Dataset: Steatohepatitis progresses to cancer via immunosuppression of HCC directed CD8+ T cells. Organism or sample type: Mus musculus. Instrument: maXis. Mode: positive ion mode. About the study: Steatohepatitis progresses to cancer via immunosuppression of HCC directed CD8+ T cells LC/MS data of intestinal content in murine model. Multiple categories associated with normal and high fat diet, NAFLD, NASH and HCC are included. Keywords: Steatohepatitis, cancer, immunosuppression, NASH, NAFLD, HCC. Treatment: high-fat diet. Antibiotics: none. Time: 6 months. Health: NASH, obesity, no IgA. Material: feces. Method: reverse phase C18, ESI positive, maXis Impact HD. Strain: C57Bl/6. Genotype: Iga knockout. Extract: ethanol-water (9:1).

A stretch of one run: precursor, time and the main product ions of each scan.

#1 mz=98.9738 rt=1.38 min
mz=97.990 int=8
mz=98.974 int=100

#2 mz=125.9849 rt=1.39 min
mz=84.958 int=100
mz=99.002 int=4
mz=102.968 int=19
mz=125.985 int=13

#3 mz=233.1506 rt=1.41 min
mz=98.973 int=18
mz=102.044 int=10
mz=125.984 int=13
mz=132.951 int=18
mz=140.002 int=10
mz=158.016 int=16
mz=175.132 int=13
mz=176.026 int=12
mz=187.141 int=21
mz=191.969 int=13
mz=192.979 int=23
mz=209.981 int=18
mz=217.102 int=10
mz=233.152 int=100

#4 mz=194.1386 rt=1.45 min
mz=130.962 int=40
mz=133.083 int=32
mz=135.044 int=100
mz=136.075 int=22
mz=142.954 int=31
mz=148.984 int=32
mz=153.977 int=52
mz=156.960 int=23
mz=164.985 int=55
mz=165.102 int=30
mz=167.027 int=23
mz=168.999 int=26
mz=172.121 int=23
mz=194.139 int=50

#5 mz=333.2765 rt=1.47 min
mz=87.053 int=9
mz=98.093 int=8
mz=130.062 int=8
mz=149.058 int=15
mz=186.084 int=8
mz=188.073 int=14
mz=203.134 int=8
mz=214.024 int=9
mz=229.110 int=10
mz=299.162 int=12
mz=315.080 int=8
mz=325.145 int=9
mz=331.261 int=100
mz=333.278 int=86

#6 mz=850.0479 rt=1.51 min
mz=243.947 int=5
mz=245.938 int=5
mz=348.989 int=5
mz=431.945 int=5
mz=448.020 int=4
mz=488.075 int=6
mz=543.966 int=8
mz=573.057 int=4
mz=675.975 int=12
mz=807.900 int=5
mz=807.999 int=100
mz=809.008 int=15
mz=810.000 int=5
mz=850.046 int=31

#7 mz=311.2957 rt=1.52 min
mz=81.069 int=28
mz=83.084 int=46
mz=121.100 int=36
mz=132.080 int=17
mz=135.115 int=22
mz=151.110 int=22
mz=191.177 int=18
mz=245.229 int=27
mz=247.242 int=41
mz=263.239 int=20
mz=265.251 int=82
mz=266.254 int=19
mz=309.282 int=25
mz=311.296 int=100

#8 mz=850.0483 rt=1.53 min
mz=411.953 int=4
mz=431.942 int=6
mz=529.443 int=5
mz=542.508 int=4
mz=543.956 int=6
mz=563.977 int=6
mz=655.985 int=4
mz=675.976 int=14
mz=695.990 int=4
mz=807.875 int=6
mz=808.003 int=100
mz=809.004 int=20
mz=809.987 int=6
mz=850.049 int=38

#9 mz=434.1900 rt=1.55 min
mz=84.078 int=11
mz=127.084 int=6
mz=215.090 int=10
mz=227.068 int=9
mz=240.170 int=9
mz=257.201 int=7
mz=272.067 int=7
mz=288.152 int=6
mz=306.133 int=12
mz=317.148 int=8
mz=393.195 int=10
mz=432.184 int=14
mz=432.246 int=9
mz=434.190 int=100

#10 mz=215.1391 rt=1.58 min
mz=86.061 int=14
mz=116.070 int=100
mz=132.956 int=14
mz=150.968 int=27
mz=153.980 int=12
mz=155.975 int=26
mz=173.960 int=23
mz=173.985 int=21
mz=192.129 int=25
mz=198.078 int=21
mz=200.124 int=15
mz=202.141 int=25
mz=209.982 int=21
mz=215.137 int=62

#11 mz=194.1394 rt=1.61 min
mz=86.093 int=91
mz=87.100 int=20
mz=107.957 int=17
mz=129.099 int=15
mz=130.066 int=20
mz=135.042 int=100
mz=136.046 int=15
mz=149.046 int=16
mz=159.055 int=15
mz=171.990 int=53
mz=175.119 int=65
mz=177.124 int=18
mz=183.124 int=15
mz=185.035 int=14

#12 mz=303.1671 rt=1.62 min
mz=86.094 int=99
mz=110.071 int=61
mz=118.090 int=51
mz=127.051 int=43
mz=129.100 int=88
mz=132.101 int=72
mz=157.134 int=100
mz=176.090 int=64
mz=183.115 int=59
mz=185.127 int=64
mz=215.141 int=59
mz=223.158 int=76
mz=229.068 int=51
mz=289.146 int=73

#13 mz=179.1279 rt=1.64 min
mz=84.078 int=22
mz=86.095 int=70
mz=91.052 int=19
mz=95.971 int=13
mz=98.969 int=12
mz=116.981 int=21
mz=119.050 int=57
mz=120.052 int=31
mz=136.060 int=11
mz=147.109 int=10
mz=150.012 int=14
mz=157.971 int=12
mz=176.032 int=14
mz=179.129 int=100

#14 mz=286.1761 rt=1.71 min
mz=84.077 int=15
mz=86.094 int=10
mz=116.069 int=23
mz=166.086 int=8
mz=169.097 int=17
mz=175.118 int=9
mz=215.140 int=42
mz=216.140 int=9
mz=225.126 int=7
mz=234.111 int=8
mz=240.135 int=7
mz=257.245 int=13
mz=267.124 int=7
mz=286.177 int=100

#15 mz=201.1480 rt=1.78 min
mz=86.094 int=100
mz=90.054 int=10
mz=98.974 int=8
mz=116.046 int=11
mz=116.067 int=14
mz=129.101 int=20
mz=156.117 int=9
mz=156.973 int=10
mz=175.119 int=27
mz=177.957 int=16
mz=192.073 int=8
mz=195.017 int=9
mz=195.964 int=29
mz=201.148 int=31

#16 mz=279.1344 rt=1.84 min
mz=86.093 int=32
mz=113.071 int=9
mz=116.068 int=32
mz=120.078 int=34
mz=136.075 int=63
mz=143.118 int=11
mz=171.115 int=10
mz=177.103 int=16
mz=215.135 int=9
mz=218.088 int=10
mz=225.105 int=16
mz=244.164 int=18
mz=260.141 int=9
mz=279.137 int=100

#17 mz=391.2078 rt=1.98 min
mz=86.093 int=22
mz=120.079 int=19
mz=132.103 int=22
mz=187.071 int=18
mz=212.132 int=22
mz=230.138 int=100
mz=307.164 int=27
mz=355.186 int=44
mz=356.191 int=25
mz=372.183 int=21
mz=373.191 int=23
mz=389.171 int=18
mz=389.202 int=33
mz=391.209 int=83

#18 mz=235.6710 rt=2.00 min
mz=84.080 int=20
mz=86.094 int=100
mz=87.099 int=11
mz=113.014 int=10
mz=138.074 int=9
mz=147.114 int=58
mz=158.093 int=12
mz=199.179 int=74
mz=200.187 int=14
mz=202.147 int=12
mz=209.133 int=9
mz=224.107 int=9
mz=227.172 int=25
mz=234.141 int=12

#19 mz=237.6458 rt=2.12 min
mz=84.079 int=24
mz=86.094 int=100
mz=126.063 int=13
mz=130.083 int=20
mz=147.111 int=22
mz=150.970 int=13
mz=159.089 int=28
mz=175.117 int=34
mz=176.121 int=22
mz=187.138 int=13
mz=193.136 int=29
mz=203.132 int=15
mz=236.090 int=17
mz=236.129 int=21

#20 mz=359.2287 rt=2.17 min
mz=86.094 int=100
mz=116.069 int=32
mz=132.101 int=76
mz=175.116 int=28
mz=182.129 int=62
mz=183.113 int=67
mz=215.139 int=29
mz=227.102 int=39
mz=228.133 int=59
mz=243.135 int=27
mz=341.221 int=95
mz=342.203 int=44
mz=357.216 int=37
mz=359.224 int=75

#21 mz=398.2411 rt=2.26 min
mz=86.095 int=96
mz=110.069 int=19
mz=129.099 int=15
mz=141.101 int=26
mz=175.118 int=31
mz=199.181 int=100
mz=227.174 int=58
mz=228.183 int=19
mz=244.132 int=15
mz=285.153 int=34
mz=298.213 int=18
mz=315.171 int=16
mz=384.187 int=20
mz=398.240 int=81

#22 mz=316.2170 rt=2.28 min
mz=86.094 int=88
mz=102.089 int=36
mz=116.068 int=28
mz=120.079 int=21
mz=128.105 int=16
mz=130.080 int=22
mz=159.112 int=77
mz=173.127 int=83
mz=187.108 int=70
mz=199.179 int=29
mz=201.122 int=100
mz=203.143 int=22
mz=227.177 int=77
mz=314.681 int=15

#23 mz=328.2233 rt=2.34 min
mz=86.095 int=45
mz=110.067 int=16
mz=116.071 int=31
mz=129.101 int=15
mz=169.136 int=8
mz=185.162 int=13
mz=211.142 int=16
mz=213.161 int=17
mz=215.139 int=100
mz=216.144 int=17
mz=225.101 int=19
mz=229.156 int=59
mz=326.133 int=10
mz=328.225 int=67

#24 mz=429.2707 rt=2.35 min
mz=116.069 int=23
mz=120.081 int=9
mz=186.127 int=8
mz=189.088 int=9
mz=200.102 int=12
mz=203.103 int=41
mz=213.161 int=8
mz=215.144 int=21
mz=217.118 int=19
mz=227.139 int=10
mz=231.175 int=10
mz=313.195 int=12
mz=427.195 int=10
mz=429.273 int=100

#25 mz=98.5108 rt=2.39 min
mz=82.997 int=27
mz=87.003 int=100
mz=96.008 int=52

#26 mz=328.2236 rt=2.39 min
mz=86.093 int=50
mz=116.069 int=38
mz=120.078 int=23
mz=169.131 int=19
mz=215.143 int=87
mz=229.133 int=22
mz=229.160 int=53
mz=267.105 int=21
mz=285.271 int=22
mz=308.172 int=21
mz=311.294 int=22
mz=326.185 int=23
mz=326.695 int=26
mz=328.219 int=100

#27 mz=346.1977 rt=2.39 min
mz=86.094 int=38
mz=120.078 int=22
mz=130.087 int=23
mz=143.121 int=24
mz=147.109 int=24
mz=187.106 int=24
mz=201.124 int=100
mz=203.122 int=31
mz=215.104 int=72
mz=229.116 int=31
mz=230.126 int=23
mz=231.115 int=20
mz=244.163 int=61
mz=346.200 int=53

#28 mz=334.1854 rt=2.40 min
mz=86.095 int=88
mz=116.068 int=21
mz=120.082 int=31
mz=132.100 int=29
mz=147.111 int=27
mz=173.127 int=49
mz=187.145 int=44
mz=201.124 int=100
mz=202.122 int=20
mz=215.137 int=26
mz=233.152 int=67
mz=272.174 int=20
mz=332.218 int=35
mz=334.190 int=30

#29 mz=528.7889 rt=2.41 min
mz=116.067 int=29
mz=129.100 int=31
mz=186.082 int=29
mz=187.108 int=100
mz=217.119 int=48
mz=230.081 int=72
mz=301.168 int=34
mz=303.141 int=36
mz=314.166 int=31
mz=526.325 int=54
mz=527.215 int=30
mz=527.244 int=31
mz=527.283 int=30
mz=528.791 int=65

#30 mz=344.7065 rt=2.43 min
mz=84.077 int=57
mz=86.093 int=49
mz=129.101 int=59
mz=173.128 int=92
mz=187.145 int=76
mz=199.177 int=43
mz=201.122 int=100
mz=244.167 int=46
mz=267.208 int=78
mz=281.194 int=49
mz=301.163 int=54
mz=309.144 int=72
mz=343.201 int=59
mz=344.706 int=82

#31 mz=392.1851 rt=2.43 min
mz=86.094 int=85
mz=116.068 int=34
mz=120.080 int=100
mz=129.101 int=25
mz=136.077 int=48
mz=215.141 int=43
mz=231.110 int=18
mz=243.135 int=39
mz=245.116 int=75
mz=277.152 int=47
mz=375.194 int=21
mz=376.180 int=19
mz=390.220 int=21
mz=392.188 int=94

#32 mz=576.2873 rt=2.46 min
mz=86.093 int=17
mz=120.079 int=22
mz=187.108 int=22
mz=189.088 int=16
mz=217.081 int=27
mz=314.180 int=16
mz=342.191 int=19
mz=459.207 int=45
mz=557.299 int=16
mz=573.316 int=24
mz=573.794 int=52
mz=574.299 int=20
mz=574.333 int=17
mz=576.288 int=100

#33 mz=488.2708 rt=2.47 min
mz=86.094 int=39
mz=120.080 int=91
mz=136.075 int=70
mz=215.140 int=100
mz=217.118 int=39
mz=229.154 int=34
mz=231.176 int=37
mz=243.133 int=68
mz=259.092 int=35
mz=265.124 int=34
mz=283.131 int=68
mz=357.185 int=33
mz=358.194 int=44
mz=486.282 int=42

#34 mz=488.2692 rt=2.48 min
mz=86.099 int=31
mz=120.077 int=26
mz=136.074 int=33
mz=187.147 int=32
mz=189.087 int=26
mz=215.142 int=73
mz=243.144 int=32
mz=247.103 int=29
mz=258.112 int=25
mz=326.175 int=46
mz=469.273 int=38
mz=481.912 int=27
mz=486.259 int=62
mz=488.271 int=100

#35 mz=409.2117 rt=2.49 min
mz=84.039 int=22
mz=86.094 int=51
mz=120.078 int=100
mz=136.075 int=88
mz=173.094 int=27
mz=233.166 int=45
mz=261.161 int=42
mz=295.128 int=23
mz=323.199 int=24
mz=324.194 int=36
mz=371.215 int=42
mz=389.234 int=39
mz=407.237 int=25
mz=409.206 int=55

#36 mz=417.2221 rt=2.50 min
mz=86.094 int=32
mz=120.078 int=23
mz=155.081 int=31
mz=173.089 int=48
mz=200.146 int=17
mz=215.137 int=23
mz=217.134 int=24
mz=228.133 int=23
mz=243.137 int=21
mz=270.144 int=33
mz=303.160 int=24
mz=314.213 int=21
mz=415.178 int=20
mz=417.219 int=100

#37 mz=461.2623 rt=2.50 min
mz=86.094 int=100
mz=116.068 int=23
mz=129.101 int=23
mz=136.077 int=27
mz=183.115 int=24
mz=199.183 int=19
mz=200.128 int=26
mz=201.127 int=25
mz=203.102 int=25
mz=215.140 int=29
mz=330.169 int=23
mz=443.273 int=19
mz=459.242 int=25
mz=461.260 int=83

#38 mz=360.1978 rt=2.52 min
mz=86.094 int=52
mz=116.069 int=52
mz=129.105 int=24
mz=130.086 int=39
mz=132.082 int=31
mz=132.102 int=27
mz=143.116 int=41
mz=147.110 int=28
mz=185.166 int=27
mz=213.160 int=38
mz=229.158 int=28
mz=245.126 int=31
mz=263.139 int=48
mz=360.203 int=100

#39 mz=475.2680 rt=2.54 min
mz=86.094 int=35
mz=116.068 int=38
mz=136.075 int=25
mz=143.118 int=30
mz=186.119 int=28
mz=197.124 int=30
mz=215.140 int=26
mz=233.128 int=27
mz=233.151 int=46
mz=243.134 int=27
mz=472.262 int=28
mz=473.242 int=32
mz=473.282 int=37
mz=475.261 int=100

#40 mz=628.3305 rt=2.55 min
mz=127.085 int=6
mz=136.073 int=6
mz=155.082 int=15
mz=186.125 int=16
mz=187.070 int=8
mz=243.133 int=7
mz=284.124 int=18
mz=285.127 int=8
mz=318.165 int=10
mz=397.201 int=6
mz=415.218 int=91
mz=416.223 int=23
mz=626.266 int=5
mz=628.333 int=100

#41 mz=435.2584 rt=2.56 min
mz=86.094 int=30
mz=185.164 int=58
mz=199.110 int=20
mz=213.160 int=36
mz=214.169 int=9
mz=215.140 int=14
mz=227.106 int=10
mz=233.153 int=10
mz=302.128 int=9
mz=318.178 int=13
mz=329.182 int=100
mz=329.688 int=29
mz=330.188 int=9
mz=435.264 int=16

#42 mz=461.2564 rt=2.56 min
mz=86.093 int=41
mz=120.078 int=35
mz=147.113 int=20
mz=157.132 int=53
mz=185.128 int=29
mz=187.142 int=21
mz=201.128 int=18
mz=215.140 int=18
mz=217.121 int=16
mz=233.144 int=29
mz=247.071 int=17
mz=318.145 int=20
mz=459.247 int=31
mz=461.254 int=100

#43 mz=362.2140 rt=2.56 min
mz=86.094 int=65
mz=116.068 int=100
mz=120.080 int=98
mz=181.100 int=29
mz=187.144 int=21
mz=200.142 int=21
mz=205.101 int=22
mz=213.122 int=19
mz=217.133 int=22
mz=229.153 int=26
mz=245.127 int=49
mz=247.149 int=42
mz=263.141 int=40
mz=360.189 int=72

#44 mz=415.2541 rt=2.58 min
mz=84.078 int=17
mz=86.094 int=53
mz=116.068 int=15
mz=129.101 int=25
mz=143.116 int=34
mz=173.130 int=16
mz=198.125 int=15
mz=215.141 int=32
mz=229.121 int=18
mz=229.154 int=100
mz=389.214 int=13
mz=413.269 int=22
mz=413.747 int=16
mz=415.255 int=20

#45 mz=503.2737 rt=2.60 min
mz=86.094 int=33
mz=120.080 int=57
mz=129.102 int=36
mz=215.136 int=39
mz=217.116 int=28
mz=243.131 int=37
mz=286.136 int=23
mz=372.190 int=24
mz=444.074 int=24
mz=500.311 int=31
mz=500.772 int=35
mz=501.277 int=48
mz=501.334 int=38
mz=503.273 int=100

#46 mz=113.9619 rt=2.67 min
mz=85.060 int=8
mz=90.944 int=38
mz=100.939 int=10
mz=101.109 int=5
mz=104.021 int=15
mz=108.955 int=15
mz=113.961 int=100

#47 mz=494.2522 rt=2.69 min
mz=86.092 int=30
mz=104.055 int=22
mz=120.079 int=68
mz=136.078 int=27
mz=187.104 int=24
mz=197.125 int=47
mz=229.157 int=31
mz=325.157 int=68
mz=360.126 int=21
mz=457.214 int=24
mz=476.243 int=29
mz=491.273 int=32
mz=492.251 int=23
mz=494.247 int=100

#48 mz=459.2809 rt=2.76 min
mz=86.092 int=63
mz=118.087 int=30
mz=189.091 int=38
mz=215.138 int=69
mz=228.136 int=29
mz=229.154 int=76
mz=245.186 int=52
mz=247.114 int=63
mz=337.179 int=36
mz=341.221 int=37
mz=342.207 int=49
mz=457.249 int=39
mz=457.290 int=29
mz=459.284 int=100

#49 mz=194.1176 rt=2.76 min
mz=123.112 int=13
mz=131.000 int=6
mz=135.043 int=44
mz=148.959 int=7
mz=148.994 int=10
mz=151.069 int=9
mz=151.094 int=7
mz=152.932 int=7
mz=152.996 int=13
mz=169.959 int=17
mz=171.956 int=6
mz=172.972 int=8
mz=175.102 int=9
mz=194.119 int=100

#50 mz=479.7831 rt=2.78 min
mz=86.094 int=31
mz=104.051 int=9
mz=120.079 int=19
mz=136.077 int=14
mz=164.108 int=9
mz=185.166 int=46
mz=213.130 int=10
mz=213.158 int=30
mz=215.141 int=12
mz=229.118 int=19
mz=333.222 int=9
mz=477.267 int=14
mz=478.276 int=15
mz=479.783 int=100

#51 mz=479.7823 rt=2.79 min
mz=86.094 int=27
mz=120.076 int=11
mz=129.103 int=16
mz=136.073 int=22
mz=157.136 int=12
mz=175.118 int=9
mz=185.164 int=26
mz=201.131 int=10
mz=213.161 int=21
mz=217.126 int=12
mz=476.742 int=10
mz=476.930 int=14
mz=478.276 int=11
mz=479.784 int=100

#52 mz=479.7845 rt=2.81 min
mz=86.094 int=49
mz=120.080 int=79
mz=129.099 int=37
mz=136.076 int=38
mz=175.089 int=42
mz=185.162 int=38
mz=213.164 int=74
mz=277.194 int=30
mz=334.156 int=40
mz=342.750 int=30
mz=477.270 int=78
mz=478.181 int=64
mz=478.249 int=33
mz=479.782 int=100

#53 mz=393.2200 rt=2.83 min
mz=86.095 int=46
mz=120.079 int=100
mz=136.074 int=29
mz=178.137 int=28
mz=200.137 int=29
mz=215.145 int=25
mz=230.139 int=27
mz=235.140 int=32
mz=263.129 int=55
mz=334.165 int=27
mz=375.203 int=63
mz=376.183 int=29
mz=390.705 int=26
mz=393.222 int=73

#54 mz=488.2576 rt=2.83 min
mz=86.094 int=95
mz=101.068 int=28
mz=120.078 int=39
mz=129.100 int=33
mz=136.075 int=62
mz=159.095 int=30
mz=215.141 int=34
mz=219.110 int=26
mz=229.154 int=33
mz=233.161 int=27
mz=245.183 int=32
mz=263.133 int=27
mz=486.228 int=30
mz=486.271 int=100

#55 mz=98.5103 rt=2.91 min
mz=87.002 int=100
mz=95.015 int=18
mz=96.007 int=30

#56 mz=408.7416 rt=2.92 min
mz=86.094 int=100
mz=116.070 int=55
mz=120.079 int=30
mz=121.083 int=29
mz=129.100 int=35
mz=166.088 int=52
mz=169.130 int=28
mz=215.139 int=34
mz=243.131 int=50
mz=248.110 int=29
mz=277.119 int=31
mz=295.137 int=34
mz=298.205 int=34
mz=407.227 int=40

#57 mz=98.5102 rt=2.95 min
mz=77.996 int=26
mz=85.998 int=20
mz=87.003 int=100
mz=90.945 int=16
mz=96.006 int=87

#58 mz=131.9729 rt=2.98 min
mz=85.028 int=11
mz=86.094 int=100
mz=90.904 int=12
mz=112.027 int=5
mz=113.961 int=26
mz=120.019 int=11
mz=121.962 int=21
mz=131.970 int=12

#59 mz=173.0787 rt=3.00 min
mz=108.986 int=8
mz=131.923 int=3
mz=131.989 int=6
mz=132.008 int=8
mz=148.973 int=7
mz=149.938 int=14
mz=150.015 int=23
mz=156.979 int=6
mz=167.010 int=9
mz=167.972 int=6
mz=173.078 int=100

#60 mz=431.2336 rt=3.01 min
mz=86.097 int=48
mz=126.056 int=20
mz=143.121 int=22
mz=169.098 int=28
mz=185.161 int=26
mz=201.125 int=19
mz=229.154 int=100
mz=230.155 int=21
mz=262.123 int=29
mz=428.764 int=20
mz=429.210 int=32
mz=429.266 int=29
mz=429.309 int=25
mz=431.231 int=41

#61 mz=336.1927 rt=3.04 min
mz=86.095 int=41
mz=120.079 int=92
mz=121.084 int=19
mz=132.093 int=19
mz=166.091 int=18
mz=177.103 int=100
mz=178.107 int=22
mz=205.096 int=83
mz=274.165 int=12
mz=299.205 int=17
mz=317.216 int=14
mz=320.181 int=21
mz=334.177 int=17
mz=336.196 int=78

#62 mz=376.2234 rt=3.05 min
mz=86.093 int=57
mz=116.068 int=20
mz=120.077 int=26
mz=157.134 int=17
mz=183.149 int=30
mz=188.069 int=17
mz=217.136 int=46
mz=245.129 int=44
mz=263.140 int=19
mz=280.132 int=18
mz=313.702 int=21
mz=353.209 int=20
mz=358.212 int=27
mz=376.225 int=100

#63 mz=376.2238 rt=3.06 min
mz=86.095 int=47
mz=120.080 int=61
mz=183.152 int=27
mz=188.069 int=17
mz=211.147 int=21
mz=217.137 int=31
mz=233.156 int=26
mz=245.129 int=57
mz=249.123 int=20
mz=263.144 int=16
mz=279.173 int=26
mz=321.179 int=16
mz=352.872 int=22
mz=376.225 int=100

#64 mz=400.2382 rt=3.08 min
mz=86.095 int=34
mz=120.079 int=38
mz=143.119 int=79
mz=158.100 int=19
mz=171.112 int=43
mz=185.163 int=14
mz=201.126 int=14
mz=212.097 int=14
mz=229.154 int=100
mz=230.157 int=30
mz=231.173 int=17
mz=270.188 int=17
mz=284.201 int=39
mz=285.207 int=14

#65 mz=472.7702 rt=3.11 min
mz=86.094 int=26
mz=116.070 int=10
mz=215.139 int=6
mz=229.156 int=36
mz=231.167 int=6
mz=242.148 int=19
mz=342.212 int=7
mz=356.218 int=8
mz=370.219 int=8
mz=428.260 int=29
mz=429.270 int=8
mz=470.282 int=6
mz=471.243 int=8
mz=472.772 int=100

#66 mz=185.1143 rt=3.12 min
mz=86.096 int=6
mz=112.026 int=7
mz=116.065 int=5
mz=119.028 int=5
mz=143.976 int=5
mz=145.005 int=5
mz=145.105 int=7
mz=160.975 int=6
mz=162.031 int=18
mz=170.939 int=6
mz=175.057 int=5
mz=178.169 int=5
mz=181.023 int=5
mz=185.114 int=100

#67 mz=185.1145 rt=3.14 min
mz=113.968 int=13
mz=120.037 int=12
mz=124.050 int=10
mz=144.065 int=10
mz=145.010 int=10
mz=158.017 int=12
mz=161.968 int=8
mz=163.008 int=13
mz=166.079 int=14
mz=167.908 int=11
mz=180.028 int=14
mz=181.021 int=13
mz=183.066 int=9
mz=185.113 int=100

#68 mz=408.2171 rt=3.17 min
mz=86.094 int=30
mz=120.080 int=100
mz=136.073 int=47
mz=137.079 int=14
mz=170.060 int=14
mz=243.133 int=26
mz=249.124 int=24
mz=249.159 int=17
mz=277.119 int=48
mz=277.154 int=27
mz=287.203 int=14
mz=337.204 int=11
mz=339.221 int=12
mz=408.213 int=25

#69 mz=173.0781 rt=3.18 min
mz=90.904 int=6
mz=111.981 int=4
mz=121.002 int=6
mz=130.967 int=4
mz=131.996 int=5
mz=149.020 int=8
mz=149.938 int=12
mz=150.012 int=9
mz=150.936 int=6
mz=152.137 int=5
mz=161.042 int=5
mz=167.017 int=7
mz=167.971 int=6
mz=173.077 int=100

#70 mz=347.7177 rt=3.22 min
mz=86.095 int=100
mz=110.069 int=42
mz=132.100 int=73
mz=178.135 int=15
mz=179.143 int=19
mz=223.155 int=31
mz=233.142 int=18
mz=251.150 int=64
mz=257.120 int=15
mz=282.173 int=19
mz=302.163 int=15
mz=308.075 int=16
mz=311.299 int=17
mz=315.131 int=15

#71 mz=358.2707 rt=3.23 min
mz=86.095 int=94
mz=121.099 int=11
mz=132.100 int=12
mz=199.141 int=11
mz=199.181 int=72
mz=201.111 int=16
mz=211.095 int=13
mz=215.123 int=12
mz=227.175 int=100
mz=228.175 int=15
mz=245.191 int=20
mz=250.156 int=30
mz=356.651 int=14
mz=358.267 int=66

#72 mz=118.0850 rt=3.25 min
mz=94.941 int=8
mz=118.084 int=100

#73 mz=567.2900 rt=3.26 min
mz=120.080 int=27
mz=132.098 int=17
mz=136.075 int=100
mz=213.081 int=16
mz=217.139 int=20
mz=229.158 int=18
mz=235.118 int=32
mz=265.120 int=20
mz=293.115 int=47
mz=350.139 int=25
mz=358.199 int=30
mz=437.257 int=18
mz=564.609 int=37
mz=567.285 int=74

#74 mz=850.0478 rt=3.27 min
mz=175.988 int=6
mz=180.100 int=13
mz=245.106 int=6
mz=385.215 int=7
mz=434.241 int=6
mz=563.974 int=8
mz=589.052 int=8
mz=675.984 int=11
mz=693.999 int=8
mz=808.002 int=100
mz=808.999 int=12
mz=846.425 int=6
mz=847.437 int=6
mz=850.052 int=30

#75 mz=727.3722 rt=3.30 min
mz=136.075 int=11
mz=155.075 int=8
mz=159.114 int=23
mz=186.095 int=9
mz=187.108 int=15
mz=215.151 int=10
mz=218.100 int=9
mz=268.163 int=10
mz=302.137 int=13
mz=532.244 int=19
mz=634.828 int=9
mz=724.350 int=9
mz=725.342 int=11
mz=727.369 int=100

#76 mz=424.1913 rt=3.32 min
mz=120.078 int=6
mz=124.072 int=9
mz=130.155 int=4
mz=136.072 int=4
mz=138.091 int=8
mz=180.101 int=100
mz=181.105 int=9
mz=265.105 int=5
mz=303.171 int=90
mz=304.163 int=8
mz=310.173 int=4
mz=334.170 int=4
mz=408.208 int=5
mz=422.173 int=10

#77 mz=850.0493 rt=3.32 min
mz=180.115 int=5
mz=367.213 int=4
mz=407.203 int=4
mz=499.923 int=5
mz=523.961 int=6
mz=675.985 int=12
mz=678.213 int=4
mz=693.394 int=4
mz=693.992 int=5
mz=808.002 int=100
mz=809.003 int=19
mz=820.386 int=7
mz=846.342 int=5
mz=850.049 int=29

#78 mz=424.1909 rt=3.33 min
mz=180.101 int=65
mz=181.105 int=13
mz=303.171 int=100
mz=304.175 int=21
mz=424.188 int=8

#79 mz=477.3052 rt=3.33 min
mz=86.094 int=89
mz=155.081 int=38
mz=180.099 int=19
mz=199.179 int=100
mz=200.186 int=21
mz=219.149 int=18
mz=227.175 int=85
mz=256.128 int=17
mz=284.124 int=61
mz=307.680 int=21
mz=340.252 int=34
mz=364.226 int=38
mz=397.220 int=18
mz=477.309 int=93

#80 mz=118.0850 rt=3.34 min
mz=76.928 int=11
mz=98.011 int=16
mz=118.085 int=100

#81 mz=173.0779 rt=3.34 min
mz=86.092 int=15
mz=121.011 int=10
mz=127.095 int=12
mz=131.950 int=12
mz=132.003 int=11
mz=133.067 int=11
mz=140.031 int=15
mz=149.939 int=27
mz=150.013 int=49
mz=153.963 int=11
mz=153.981 int=14
mz=157.067 int=12
mz=167.974 int=15
mz=173.077 int=100

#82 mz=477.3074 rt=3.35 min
mz=86.094 int=53
mz=155.080 int=12
mz=199.182 int=57
mz=200.181 int=12
mz=215.139 int=9
mz=227.175 int=100
mz=228.180 int=14
mz=284.125 int=29
mz=307.680 int=10
mz=340.261 int=39
mz=364.222 int=25
mz=364.721 int=11
mz=397.210 int=9
mz=477.307 int=79

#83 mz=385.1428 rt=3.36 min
mz=86.094 int=6
mz=121.088 int=6
mz=124.074 int=16
mz=138.093 int=5
mz=154.929 int=5
mz=180.068 int=5
mz=180.102 int=100
mz=181.107 int=7
mz=251.160 int=4
mz=303.172 int=64
mz=304.172 int=9
mz=370.097 int=5
mz=382.690 int=5
mz=383.125 int=7

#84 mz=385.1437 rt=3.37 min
mz=120.078 int=10
mz=124.074 int=6
mz=138.096 int=7
mz=162.088 int=6
mz=180.102 int=100
mz=181.102 int=6
mz=197.128 int=5
mz=217.097 int=5
mz=221.128 int=5
mz=243.137 int=6
mz=261.060 int=5
mz=272.221 int=7
mz=303.174 int=50
mz=304.179 int=12

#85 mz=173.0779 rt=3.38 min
mz=88.011 int=9
mz=90.904 int=10
mz=105.010 int=12
mz=110.975 int=8
mz=122.018 int=9
mz=126.969 int=9
mz=132.003 int=8
mz=139.020 int=6
mz=143.996 int=8
mz=147.115 int=9
mz=149.943 int=19
mz=150.014 int=15
mz=156.067 int=7
mz=173.079 int=100

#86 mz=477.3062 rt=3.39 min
mz=86.094 int=100
mz=120.079 int=24
mz=129.101 int=38
mz=155.079 int=23
mz=199.178 int=52
mz=215.139 int=28
mz=218.151 int=20
mz=227.177 int=46
mz=228.184 int=32
mz=263.144 int=22
mz=284.123 int=36
mz=360.227 int=24
mz=364.225 int=40
mz=475.291 int=31

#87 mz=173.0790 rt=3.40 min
mz=86.999 int=11
mz=90.945 int=11
mz=99.004 int=13
mz=105.982 int=11
mz=125.965 int=19
mz=131.925 int=21
mz=132.000 int=26
mz=133.006 int=10
mz=139.019 int=19
mz=145.023 int=12
mz=149.963 int=21
mz=150.014 int=24
mz=168.998 int=11
mz=173.080 int=100

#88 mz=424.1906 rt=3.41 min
mz=120.067 int=7
mz=124.074 int=18
mz=180.102 int=100
mz=181.107 int=19
mz=299.113 int=7
mz=303.172 int=97
mz=304.170 int=8
mz=308.158 int=6
mz=339.176 int=6
mz=339.224 int=9
mz=422.160 int=6
mz=422.201 int=7
mz=422.225 int=8
mz=422.264 int=9

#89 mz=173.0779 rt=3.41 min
mz=90.946 int=7
mz=114.946 int=6
mz=118.068 int=6
mz=122.020 int=8
mz=131.933 int=11
mz=139.017 int=14
mz=139.113 int=6
mz=150.014 int=30
mz=167.951 int=7
mz=173.079 int=100

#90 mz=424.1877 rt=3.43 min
mz=120.079 int=21
mz=175.121 int=21
mz=180.100 int=80
mz=181.105 int=21
mz=212.073 int=19
mz=249.133 int=20
mz=281.130 int=18
mz=303.172 int=100
mz=304.176 int=32
mz=348.665 int=25
mz=379.376 int=20
mz=422.174 int=27
mz=422.215 int=39
mz=424.186 int=89

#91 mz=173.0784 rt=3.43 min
mz=84.956 int=13
mz=116.930 int=12
mz=121.003 int=14
mz=131.999 int=22
mz=132.979 int=9
mz=133.019 int=4
mz=138.098 int=7
mz=149.950 int=8
mz=150.008 int=9
mz=155.971 int=22
mz=156.974 int=9
mz=159.051 int=9
mz=166.017 int=12
mz=173.078 int=100
